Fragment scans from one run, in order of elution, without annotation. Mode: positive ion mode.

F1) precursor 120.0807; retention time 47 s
103.0514|142;120.0805|9999

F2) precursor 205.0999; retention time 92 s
122.0769|853;130.0628|826;159.0884|746;160.0991|533;188.0705|9999;189.0735|2186;205.0961|1893

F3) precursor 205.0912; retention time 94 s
132.0879|678;144.0854|402;146.0585|3029;162.9945|826;170.0678|297;188.0709|9999;189.0767|3061

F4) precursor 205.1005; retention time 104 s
127.0751|228;146.0638|661;159.0900|997;170.0577|536;171.0680|287;188.0714|9999;189.0739|2163;195.0152|276;205.0975|3340

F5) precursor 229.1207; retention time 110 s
116.0627|1764;118.0855|2810;130.9714|1279;158.9945|1124;183.1127|6821;205.0041|678;206.0663|1105;211.1074|2054;229.1189|9999

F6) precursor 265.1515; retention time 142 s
95.0844|3350;117.0730|2758;153.1606|2270;166.0829|9999;167.0919|1892;167.1095|2811;207.0593|3026;213.9774|2054;229.0251|2972;242.0624|3243

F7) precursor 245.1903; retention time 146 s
86.0956|6966;112.1242|6161;184.0989|2232;214.1456|9999;220.9629|3214;229.1401|4821

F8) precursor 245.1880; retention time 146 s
86.0958|9013;205.0171|444;214.1364|1456;245.1864|9999

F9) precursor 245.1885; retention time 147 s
86.0965|3022;128.1069|743;228.1713|768;245.1881|9999

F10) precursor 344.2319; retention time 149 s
89.0609|693;100.0741|610;133.0851|208;166.0520|790;177.1162|3010;187.1083|222;191.0737|361;199.0909|943;212.1650|208;214.1271|998;215.1043|915;225.0556|666;229.1142|804;239.1353|1054;239.1537|638;243.0424|804;282.0733|860;282.1550|583;310.2524|693;327.2002|9999;328.2058|1595;344.2366|2773

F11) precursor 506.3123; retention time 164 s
86.9489|246;133.0870|787;177.1134|996;185.1657|406;191.1116|455;195.1221|910;239.1309|541;239.1549|566;240.1392|345;241.0927|554;241.9545|345;244.0961|689;251.1437|541;297.0569|517;306.9905|775;307.0854|1009;313.0989|467;331.2110|590;337.1438|455;364.1747|590;386.7879|394;404.8409|652;426.2554|418;466.3379|295;467.0415|566;489.2896|9999;490.3052|775;491.3132|480

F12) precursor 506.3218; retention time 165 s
89.0611|5639;101.0586|3540;133.0923|2634;155.0757|2068;177.1127|1473;178.1077|1728;189.1115|1274;195.1284|1728;207.1322|1501;291.1016|1161;383.2302|340;424.1450|1841;449.2049|821;489.2906|7958;490.2969|2861;506.3161|9999

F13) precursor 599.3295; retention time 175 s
174.9562|448;249.1145|1592;267.1132|771;282.9163|448;300.9466|659;312.1148|211;326.1277|510;402.1683|622;442.3105|585;499.0744|622;515.0292|535;521.6664|448;579.3494|448;596.3755|609;599.3267|9999

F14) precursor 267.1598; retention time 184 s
81.0698|671;131.9727|310;141.1656|533;159.8064|112;178.0673|413;190.0674|585;190.0995|482;198.9664|404;204.0774|284;204.9575|387;207.0568|396;223.1300|628;249.1147|2890;249.1571|516;250.1097|482;250.1227|551;251.1510|387;267.1563|9999

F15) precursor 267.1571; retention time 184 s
117.1045|345;161.0963|190;187.1166|507;204.0785|246;216.9806|274;219.1018|373;224.9014|281;231.0975|464;237.1145|387;238.9300|289;243.0863|408;249.1137|1667;250.1150|1238;251.1221|668;251.1850|274;267.1562|9999

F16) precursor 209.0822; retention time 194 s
103.0593|1296;117.0319|747;131.0478|1648;143.9973|791;151.0311|967;151.0708|901;162.0099|2329;177.0585|1933;191.0695|2153;192.0712|593;192.1057|1208;209.0825|9999

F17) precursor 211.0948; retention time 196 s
108.0521|1160;137.0663|928;162.0148|2406;168.9549|1072;178.0571|1276;193.1588|348;195.1187|1421;211.0969|9999

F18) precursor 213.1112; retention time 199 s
119.0674|1104;174.8203|276;179.1071|990;195.1232|958;196.1435|1218;205.0031|1006;213.1112|9999

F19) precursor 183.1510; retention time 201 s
131.9713|1606;152.1040|454;156.1398|8061;176.9729|1484;183.1510|9999

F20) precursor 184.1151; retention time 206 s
117.9835|793;137.0999|793;143.9956|754;146.0515|1664;156.1338|1160;157.0832|406;159.9673|561;161.1000|2593;163.1210|1064;176.0263|1334;177.9794|2031;184.1158|9999

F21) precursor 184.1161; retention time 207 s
95.0183|1626;127.9738|720;145.1042|691;156.1394|1770;161.0977|6030;162.1018|978;163.1146|460;165.0939|935;179.1163|777;181.1290|734;184.1133|9999

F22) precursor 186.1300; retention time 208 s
89.0398|1165;95.0181|1723;161.0993|2257;163.0002|898;163.1139|9999;164.0977|1116;164.1180|2063;180.0206|947;181.1246|8398;182.1332|1092;186.1266|5825

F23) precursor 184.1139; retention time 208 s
117.9532|817;143.0866|889;145.0997|853;156.1333|1525;161.0997|4318;162.0949|962;162.9735|1070;179.1089|1180;181.1198|1651;184.1147|9999

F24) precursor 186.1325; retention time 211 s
75.0245|1487;78.0062|1699;84.0427|1004;93.0336|521;120.9828|850;121.0708|1139;127.0893|946;136.0011|1197;144.0966|753;145.1035|1756;146.1037|1583;163.1122|6410;163.9004|232;181.1293|2624;181.9533|1332;184.1171|618;186.1325|9999

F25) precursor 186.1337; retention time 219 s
114.9703|1262;121.0714|1341;127.0902|1380;145.1016|2505;153.0535|1105;163.1137|9999;164.1152|2722;177.0140|986;181.1279|3156;181.9447|1025;186.1298|8324

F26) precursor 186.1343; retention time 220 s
84.9609|1465;97.9949|1227;107.0612|460;117.9778|238;127.0937|920;140.1424|920;153.0511|868;163.1132|9999;164.1150|2317;177.0159|749;181.0928|596;181.1277|3969;181.9572|937;186.1319|4531

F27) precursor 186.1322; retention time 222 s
125.0337|635;127.0949|1037;145.1037|2257;162.1018|1204;163.0040|786;163.1163|9579;169.0167|719;169.1190|568;178.0661|267;181.1219|1722;182.0966|903;186.1295|9999

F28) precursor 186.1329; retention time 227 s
127.0929|1335;128.0911|922;139.1000|267;145.1114|1748;163.1135|9999;169.1276|1189;181.1197|2232;181.9436|1165;186.1318|5629

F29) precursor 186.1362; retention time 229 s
75.0279|1373;93.0355|1209;113.0926|1455;127.0746|1537;146.1001|984;162.8428|287;163.1168|9999;164.1199|2213;165.1210|1229;181.1267|7706;181.9504|717;182.1271|2295

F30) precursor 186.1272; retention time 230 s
99.0428|375;117.0693|552;119.9494|596;145.1051|1258;149.0942|331;162.0137|673;163.1151|9999;164.1128|1479;181.1273|2252;181.9588|320;182.1248|530

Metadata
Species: Homo sapiens
Instrument: maXis
Preparation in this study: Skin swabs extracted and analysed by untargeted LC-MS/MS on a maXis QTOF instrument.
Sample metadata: clinical group: psoriasis; material: skin swab
Dataset: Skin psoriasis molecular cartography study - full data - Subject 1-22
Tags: Skin, Psoriasis
Accession: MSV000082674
